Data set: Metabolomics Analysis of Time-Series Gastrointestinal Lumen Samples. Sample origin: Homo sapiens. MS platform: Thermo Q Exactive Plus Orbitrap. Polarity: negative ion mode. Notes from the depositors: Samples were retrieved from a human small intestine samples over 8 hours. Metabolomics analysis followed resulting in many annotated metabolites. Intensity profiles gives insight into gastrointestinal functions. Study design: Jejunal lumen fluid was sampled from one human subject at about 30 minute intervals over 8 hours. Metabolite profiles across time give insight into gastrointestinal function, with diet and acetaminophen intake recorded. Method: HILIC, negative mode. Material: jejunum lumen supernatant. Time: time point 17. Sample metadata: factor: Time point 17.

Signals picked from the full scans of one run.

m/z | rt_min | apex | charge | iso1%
132.866 | 8.63 | 2.8e5 | - | -
558.277 | 8.63 | 2.7e5 | 1 | 28
102.955 | 8.63 | 1.8e5 | - | -
75.007 | 8.63 | 1.3e5 | - | -
339.166 | 8.63 | 9.1e4 | 1 | 15
61.987 | 8.66 | 1.5e5 | - | -
105.018 | 8.67 | 1.1e5 | - | -
129.018 | 8.67 | 8.8e4 | - | -
239.064 | 8.67 | 8.8e4 | 1 | 7
387.113 | 8.67 | 6.1e5 | 1 | 16
332.145 | 8.67 | 3.0e5 | 1 | 14
345.177 | 8.67 | 1.9e5 | 1 | 16
134.863 | 8.67 | 1.9e5 | - | -
373.172 | 8.67 | 1.9e5 | 1 | 14
341.108 | 8.67 | 1.7e5 | 1 | 15
455.101 | 8.67 | 1.6e5 | 1 | 15
232.025 | 8.67 | 1.5e5 | 1 | 5
404.103 | 8.67 | 1.1e5 | - | -
274.140 | 8.67 | 1.0e5 | 1 | 16
513.192 | 8.67 | 8.0e4 | 1 | 20
506.153 | 8.68 | 1.0e5 | 1 | 20
171.076 | 8.69 | 4.7e5 | 1 | 9
242.114 | 8.69 | 3.6e5 | 1 | 13
370.087 | 8.69 | 2.8e5 | 1 | 10
172.087 | 8.69 | 1.4e5 | - | -
292.071 | 8.69 | 1.3e5 | 1 | 5
346.161 | 8.69 | 8.0e4 | - | -
78.957 | 8.69 | 7.6e4 | - | -
127.050 | 8.70 | 3.1e5 | - | -
559.203 | 8.70 | 1.3e5 | 1 | 21
230.114 | 8.71 | 3.0e5 | 1 | 12
65.013 | 8.71 | 1.1e5 | - | -
127.050 | 8.73 | 7.1e5 | - | -
402.163 | 8.73 | 6.3e5 | 1 | 14
407.195 | 8.73 | 3.6e5 | 1 | 13
313.112 | 8.73 | 3.0e5 | - | -
296.161 | 8.73 | 1.5e5 | - | -
146.058 | 8.73 | 1.3e5 | - | -
132.081 | 8.73 | 1.3e5 | - | -
291.130 | 8.73 | 1.0e5 | - | -
